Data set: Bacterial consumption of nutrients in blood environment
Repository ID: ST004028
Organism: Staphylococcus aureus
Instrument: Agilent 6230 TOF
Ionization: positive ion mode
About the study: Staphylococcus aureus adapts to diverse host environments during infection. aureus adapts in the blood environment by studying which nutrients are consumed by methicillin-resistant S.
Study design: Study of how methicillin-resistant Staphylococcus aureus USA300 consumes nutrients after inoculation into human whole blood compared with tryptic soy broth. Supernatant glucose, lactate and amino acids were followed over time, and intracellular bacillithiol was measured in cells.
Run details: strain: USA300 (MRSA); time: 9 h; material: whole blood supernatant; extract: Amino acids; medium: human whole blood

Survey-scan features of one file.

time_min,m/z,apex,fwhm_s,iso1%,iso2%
3.78,189.206,8.4e3,148,-,-
3.79,96.044,3.6e4,10,-,-
3.79,401.340,1.5e4,11,-,-
3.79,614.488,1.4e4,220,-,-
3.79,575.483,7.8e3,59,-,-
3.81,194.052,1.5e4,28,-,-
3.81,349.170,1.3e4,42,-,-
3.81,319.236,1.2e4,47,-,-
3.81,399.191,1.1e4,20,-,-
3.81,356.290,1.0e4,37,-,-
3.81,372.301,7.8e3,9,-,-
3.81,280.189,7.2e3,17,-,-
3.83,385.296,1.8e4,69,-,-
3.83,99.091,1.4e4,115,-,-
3.83,330.211,1.4e4,77,-,-
3.83,619.439,9.7e3,168,-,-
3.83,365.172,8.1e3,8,-,-
3.83,636.420,7.0e3,41,-,-
3.83,216.190,6.9e3,7,-,-
3.83,174.085,6.8e3,15,-,-
3.84,217.106,3.2e4,164,-,-
3.84,575.415,1.2e4,128,-,-
3.84,450.343,9.8e3,14,-,-
3.84,412.189,6.9e3,65,-,-
3.84,174.088,6.6e3,8,-,-
3.86,318.192,2.9e4,12,-,-
3.86,283.056,2.6e4,12,-,-
3.86,133.133,2.3e4,35,-,-
3.86,570.459,1.6e4,194,-,-
3.86,169.097,8.2e3,25,-,-
3.86,1045.399,7.9e3,202,-,-
3.86,449.251,6.6e3,13,-,-
3.88,308.110,2.0e4,16,-,-
3.88,413.313,1.4e4,22,40,49
3.88,229.145,1.1e4,91,-,-
3.88,539.372,9.1e3,30,-,-
3.88,449.195,9.0e3,13,-,-
3.88,882.366,7.8e3,14,-,-
3.88,381.204,7.4e3,75,-,-
3.88,707.491,6.5e3,50,-,-
3.89,522.207,2.6e4,15,32,-
3.89,172.189,2.2e4,156,-,-
3.89,427.250,7.2e3,9,-,-
3.89,300.276,6.7e3,31,-,-
3.91,647.119,1.7e4,14,-,-
3.91,620.408,1.3e4,13,43,-
3.91,452.380,8.4e3,33,-,-
3.91,210.121,7.9e3,25,-,-
3.91,398.331,7.8e3,66,-,-
3.91,352.188,7.0e3,61,-,-
3.91,227.179,6.7e3,21,-,-
3.93,401.345,1.6e4,49,-,-
3.93,250.100,8.9e3,11,-,-
3.93,441.107,7.5e3,11,-,-
3.93,149.125,7.3e3,72,-,-
3.93,1001.373,7.3e3,202,-,-
3.94,87.055,2.7e4,75,-,-
3.94,423.243,8.0e3,7,-,-
3.94,543.138,7.9e3,10,-,-
3.96,186.059,1.7e4,143,-,-
3.96,825.570,1.3e4,14,56,-
3.96,263.152,1.3e4,21,-,-
3.96,221.126,6.6e3,30,-,-
3.98,69.045,2.1e4,117,-,-
3.98,468.391,1.1e4,129,-,-
3.98,188.080,1.0e4,15,-,-
3.98,466.333,8.8e3,22,-,-
3.98,425.214,7.9e3,58,-,-
3.98,882.356,7.6e3,21,-,-
3.99,354.229,2.3e4,198,-,-
3.99,408.342,1.0e4,47,-,-
3.99,422.314,9.7e3,66,-,-
3.99,481.276,9.3e3,22,-,-
3.99,441.254,8.2e3,10,-,-
3.99,400.136,8.1e3,100,-,-
3.99,365.179,7.8e3,28,-,-
4.01,181.106,2.3e4,124,-,-
4.01,472.343,1.0e4,146,-,-
4.03,296.145,8.4e3,24,-,-
4.03,423.236,7.4e3,17,-,-
4.03,258.115,7.3e3,9,-,-
4.03,717.348,6.9e3,183,-,-
4.04,57.069,1.1e4,163,-,-
4.04,295.208,1.1e4,49,-,-
4.04,356.294,9.0e3,9,-,-
4.04,542.227,8.7e3,66,-,-
4.04,525.291,8.6e3,10,-,-
4.04,556.442,8.0e3,188,-,-
4.04,565.364,7.9e3,30,-,-
4.04,339.205,7.8e3,30,-,-
4.04,551.358,7.6e3,146,-,-
4.04,370.288,7.5e3,11,-,-
4.04,418.047,7.0e3,47,-,-
4.06,241.225,1.4e4,72,-,-
4.06,540.215,1.3e4,102,-,-
4.08,610.627,2.3e4,105,-,-
4.08,372.309,1.2e4,66,-,-
4.08,136.124,1.0e4,56,-,-
4.08,165.107,1.0e4,17,-,-
4.08,490.224,1.0e4,18,-,-
4.08,496.420,7.8e3,167,-,-
4.09,295.290,1.4e4,91,-,-
4.11,572.154,2.3e4,30,29,-
4.11,133.136,2.1e4,7,-,-
4.11,185.160,1.4e4,72,-,-
4.11,638.658,8.2e3,107,-,-
4.11,539.362,7.4e3,11,-,-
4.11,600.472,7.0e3,140,-,-
4.13,902.527,2.3e4,33,53,-
4.13,413.308,1.1e4,18,-,-
4.13,457.436,1.1e4,122,-,-
4.13,458.374,1.1e4,54,-,-
4.13,611.630,9.2e3,110,-,-
4.13,293.176,8.9e3,38,-,-
4.13,356.290,8.4e3,24,-,-
4.13,796.583,7.7e3,5,-,-
4.13,590.437,6.7e3,44,-,-
4.14,151.091,2.2e4,27,-,-
4.14,594.136,1.0e4,33,-,-
4.14,490.230,9.9e3,18,-,-
4.14,466.342,9.3e3,6,-,-
4.14,450.341,8.7e3,17,-,-
4.14,296.149,7.1e3,10,-,-
4.14,240.230,6.9e3,18,-,-
4.16,736.543,3.2e4,132,-,-
4.16,924.508,1.5e4,33,57,-
4.16,125.069,9.6e3,10,-,-
4.16,400.140,6.7e3,15,-,-
4.18,789.368,1.2e4,309,-,-
4.18,300.270,6.8e3,21,-,-
4.18,431.246,6.6e3,16,-,-
4.19,926.522,1.2e4,42,56,-
4.19,96.044,1.2e4,12,-,-
4.19,904.540,9.7e3,37,-,-
4.19,512.418,9.3e3,192,-,-
4.21,527.240,8.3e3,8,-,-
4.23,393.252,1.6e4,11,-,-
4.23,620.405,1.6e4,9,46,-
4.23,466.337,8.3e3,25,-,-
4.23,371.280,8.1e3,49,-,-
4.24,526.434,2.7e4,182,40,-
4.24,92.071,1.4e4,155,-,-
4.24,844.530,1.4e4,27,55,-
4.24,258.119,9.8e3,18,-,-
4.24,483.407,7.8e3,124,-,-
4.24,439.155,7.2e3,7,-,-
4.24,214.255,6.9e3,44,-,-
4.24,488.356,6.8e3,11,-,-
4.26,162.144,1.2e4,12,-,-
4.28,379.200,1.5e4,107,-,-
4.29,846.543,1.3e4,31,-,-
4.29,150.043,1.3e4,27,-,-
4.29,881.346,1.2e4,11,-,-
4.29,708.454,7.1e3,12,-,-
4.31,147.094,2.6e4,7,-,-
4.31,149.051,2.3e4,21,-,-
4.31,802.538,2.1e4,29,63,-
4.31,522.208,1.7e4,14,-,-
4.31,702.535,7.8e3,189,-,-
4.33,792.591,3.0e4,52,-,-
4.33,767.574,1.9e4,33,-,-
4.33,165.108,1.0e4,11,-,-
4.34,754.539,2.0e4,16,52,-
4.34,408.341,9.3e3,13,-,-
4.34,399.193,8.8e3,6,-,-
4.34,586.278,6.8e3,62,-,-
4.36,756.406,1.3e4,51,53,-
4.38,267.083,3.0e4,10,-,-
4.38,318.191,1.0e4,7,-,-
4.38,430.322,6.5e3,36,-,-
4.39,245.102,1.9e4,4,-,-
4.39,520.344,1.4e4,98,-,-
4.39,841.612,1.1e4,30,-,-
4.39,862.519,9.7e3,32,65,-
4.39,308.111,9.5e3,6,-,-
4.39,1024.635,7.1e3,7,-,-
4.39,283.059,7.0e3,6,-,-
4.39,1048.636,6.8e3,5,-,-
4.41,658.511,1.1e4,196,-,-
4.41,924.015,7.9e3,209,-,-
4.41,452.389,7.7e3,17,-,-
4.41,965.473,7.5e3,200,-,-
4.43,162.143,1.1e4,15,-,-
4.43,525.286,8.5e3,14,-,-
4.43,836.595,7.7e3,29,-,-
4.46,413.305,8.8e3,11,-,-
4.46,271.100,8.2e3,16,-,-
4.46,279.215,7.6e3,20,-,-
4.46,1008.494,7.5e3,208,-,-
4.46,565.363,7.1e3,33,-,-
4.48,768.586,3.3e4,41,-,-
4.48,822.543,2.8e4,37,-,-
4.48,778.539,2.1e4,30,65,-
4.48,793.583,2.0e4,52,-,-
4.48,190.053,1.0e4,7,-,-
4.48,204.128,9.9e3,27,-,-
4.48,864.527,9.4e3,38,-,-
4.48,806.062,7.1e3,18,-,-
4.48,240.134,6.6e3,12,-,-
4.49,673.304,3.4e4,35,38,19
4.49,794.063,1.1e4,30,65,-
4.49,800.431,8.3e3,29,-,-
4.49,636.426,8.2e3,26,-,-
4.49,843.626,6.8e3,19,-,-
4.49,230.175,6.8e3,33,-,-
4.51,793.055,1.2e4,23,-,-
4.51,782.063,1.1e4,28,-,-
4.51,218.148,7.1e3,10,-,-
4.53,730.540,2.6e4,27,47,-
4.53,175.057,1.6e4,20,-,-
4.53,393.251,1.6e4,10,-,-
4.53,823.547,1.3e4,35,-,-
4.53,752.521,1.1e4,29,-,-
4.54,349.177,1.1e4,19,-,-
4.54,192.081,8.1e3,11,-,-
4.54,702.526,6.9e3,10,-,-
4.56,900.510,1.4e4,38,-,-
4.56,816.597,1.4e4,49,-,-
4.56,477.332,1.1e4,45,-,-
4.56,745.565,7.2e3,25,-,-
4.58,878.527,2.7e4,36,54,28
4.58,769.583,2.2e4,35,-,-
4.58,743.576,6.9e3,23,-,-
4.59,272.260,1.9e4,14,-,-
4.59,141.090,1.0e4,84,-,-
4.59,470.371,9.4e3,29,-,-
4.59,432.288,6.6e3,20,-,-
4.61,732.554,2.4e4,36,47,-
4.61,818.605,1.4e4,52,-,-
4.61,770.064,1.1e4,22,-,-
4.61,901.508,8.8e3,32,-,-
4.61,849.555,6.7e3,36,-,-
4.63,147.103,2.4e4,46,-,-
4.63,838.513,1.8e4,32,58,56
4.63,770.587,1.5e4,43,-,-
4.63,790.576,1.4e4,72,-,-
4.63,679.308,1.4e4,34,46,-
4.63,865.534,1.0e4,41,-,-
4.63,439.151,7.0e3,5,-,-
4.64,78.091,3.3e4,131,-,-
4.64,817.615,2.6e4,31,-,-
4.64,165.105,1.1e4,28,-,-
4.64,490.224,9.7e3,33,-,-
4.64,369.266,8.5e3,10,-,-
4.64,336.196,8.1e3,21,-,-
4.64,773.588,7.0e3,17,-,-
4.66,781.056,1.8e4,7,-,-
4.66,131.962,8.2e3,60,-,-
4.68,146.981,2.4e4,160,-,-
4.68,90.090,1.7e4,152,-,-
4.68,136.126,1.0e4,37,-,-
4.68,125.065,9.1e3,42,-,-
4.68,279.165,7.2e3,10,-,-
4.68,222.121,7.0e3,7,-,-
4.69,341.052,1.3e4,14,-,-
4.69,451.311,6.9e3,8,-,-
4.71,401.340,1.1e4,17,-,-
4.71,413.313,1.1e4,27,-,-
4.71,314.221,9.3e3,32,-,-
4.71,249.160,7.8e3,9,-,-
4.73,310.206,1.4e4,164,-,-
4.74,268.109,2.0e4,13,-,-
4.74,108.042,1.6e4,103,-,-
4.74,418.047,6.7e3,52,-,-
4.76,193.098,8.5e3,18,-,-
4.78,147.072,2.6e4,46,-,-
4.78,394.257,1.2e4,13,-,-
4.78,564.356,8.2e3,31,-,-
4.78,1129.496,7.7e3,217,-,-
4.79,197.120,2.9e4,91,-,-
4.79,173.032,1.4e4,48,-,-
4.79,335.039,1.1e4,9,-,-
4.79,249.155,7.8e3,9,-,-
4.79,467.118,7.2e3,6,-,-
4.81,408.335,1.2e4,23,-,-
4.81,824.307,7.7e3,86,-,-
4.81,158.964,7.5e3,69,-,-
4.83,313.056,3.1e4,12,-,-
4.83,196.102,7.9e3,15,-,-
4.83,565.367,7.7e3,18,-,-
4.83,141.135,7.5e3,90,-,-
4.83,218.153,7.4e3,9,-,-
4.83,488.358,7.0e3,31,-,-
4.83,882.350,6.7e3,35,-,-
4.84,210.113,1.2e4,13,-,-
4.84,413.306,1.0e4,6,-,-
4.84,341.264,1.0e4,28,-,-
4.84,931.598,7.3e3,9,-,-
4.86,440.231,2.2e4,20,38,-
4.86,90.976,2.1e4,47,-,-
4.86,1118.470,1.6e4,10,57,-
4.86,232.086,1.2e4,10,-,-
4.86,605.145,1.2e4,13,-,-
4.86,250.181,1.0e4,84,-,-
4.86,293.172,9.6e3,40,-,-
4.86,103.129,8.4e3,55,-,-
4.86,722.504,8.0e3,170,-,-
4.86,149.019,7.6e3,28,-,-
4.88,215.069,2.7e4,13,-,-
4.88,299.044,1.4e4,9,-,-
4.88,104.106,1.2e4,57,-,-
4.88,394.253,1.1e4,8,-,-
4.88,80.046,1.0e4,15,-,-
4.88,1096.494,9.9e3,8,59,-
4.88,136.125,9.9e3,26,-,-
4.88,421.240,9.1e3,105,-,-
4.88,339.203,8.0e3,41,-,-
4.88,204.126,7.9e3,17,-,-
4.89,178.127,2.4e4,140,-,-
4.89,215.129,1.9e4,116,-,-
4.89,269.030,1.3e4,12,-,-
4.89,204.130,7.9e3,27,-,-
4.91,132.002,1.6e4,51,-,-
4.91,881.362,1.2e4,198,-,-
4.91,450.359,1.1e4,13,-,-
4.91,399.192,1.0e4,24,-,-
4.91,478.324,9.8e3,14,-,-
4.93,147.091,2.3e4,9,-,-
4.93,81.988,1.5e4,121,-,-
4.93,148.127,1.2e4,10,-,-
4.93,507.225,9.6e3,208,-,-
4.93,356.289,7.7e3,19,-,-
4.93,416.305,7.2e3,10,-,-
4.93,351.333,7.0e3,162,-,-
4.93,505.197,6.6e3,15,-,-
4.94,473.107,3.0e4,196,-,-
4.94,428.375,2.5e4,13,-,-
4.94,483.267,7.5e3,19,-,-
4.96,368.428,1.4e4,15,-,-
4.96,521.179,1.4e4,11,-,-
4.96,376.181,1.3e4,13,-,-
4.96,142.102,1.1e4,104,-,-
4.96,108.079,1.1e4,105,-,-
4.96,881.278,9.5e3,10,-,-
4.96,286.213,8.7e3,17,-,-
4.96,543.165,8.5e3,5,-,-
4.96,430.165,8.4e3,35,-,-
4.96,161.034,7.8e3,14,-,-
4.96,377.194,6.6e3,10,-,-
4.98,406.334,3.1e4,52,27,-
4.98,435.206,1.7e4,190,-,-
4.98,212.144,1.6e4,30,-,-
4.98,80.948,8.4e3,84,-,-
4.98,466.330,8.2e3,9,-,-
4.98,421.246,8.0e3,18,-,-
4.98,229.085,6.9e3,10,-,-
4.98,365.185,6.5e3,20,-,-
4.99,559.520,3.1e4,122,44,-
4.99,221.098,3.0e4,12,-,-
4.99,411.051,1.3e4,14,-,-
4.99,408.312,1.2e4,34,-,-
4.99,881.360,1.2e4,10,-,-
4.99,398.330,1.1e4,11,-,-
4.99,408.365,1.0e4,25,-,-
4.99,463.213,9.9e3,13,-,-
4.99,255.107,8.4e3,6,-,-
4.99,497.255,7.8e3,28,-,-
4.99,501.368,7.4e3,8,-,-
5.01,111.064,2.2e4,121,-,-
5.01,283.046,1.5e4,8,-,-
5.01,330.339,8.3e3,6,-,-
5.03,422.311,1.1e4,30,-,-
5.03,314.225,1.1e4,27,-,-
5.03,413.299,1.0e4,8,-,-
5.03,237.097,1.0e4,20,-,-
5.03,578.391,9.6e3,182,-,-
5.03,389.137,8.0e3,22,-,-
5.03,555.371,7.7e3,17,-,-
5.03,222.112,6.9e3,13,-,-
5.04,155.057,1.6e4,96,-,-
5.04,372.313,1.6e4,8,-,-
5.04,450.260,9.9e3,13,-,-
5.04,677.337,7.4e3,209,-,-
5.04,447.177,7.1e3,13,-,-
5.04,336.195,6.9e3,7,-,-
5.06,429.318,1.4e4,21,-,-
5.06,169.093,9.7e3,84,-,-
5.06,309.053,9.0e3,9,-,-
5.06,103.087,8.4e3,5,-,-
5.06,318.176,8.3e3,9,-,-
5.06,341.257,7.9e3,7,-,-
5.06,370.299,7.1e3,8,-,-
5.06,522.306,6.5e3,6,-,-
5.08,402.353,1.1e4,10,-,-
5.08,458.370,1.1e4,31,-,-
5.08,580.322,1.0e4,191,-,-
5.08,231.122,7.7e3,7,-,-
5.08,575.448,7.0e3,12,-,-
5.08,393.215,6.6e3,25,-,-
5.09,261.137,3.0e4,144,-,-
5.09,328.287,2.8e4,172,-,-
5.09,302.308,2.4e4,12,-,-
5.09,142.094,1.4e4,15,-,-
5.09,791.577,8.8e3,67,-,-
5.09,230.250,7.6e3,9,-,-
5.11,188.126,3.3e4,13,-,-
5.11,553.374,3.2e4,37,-,-
5.11,287.074,2.7e4,9,-,-
5.11,350.132,1.9e4,13,-,-
5.11,227.082,1.4e4,10,-,-
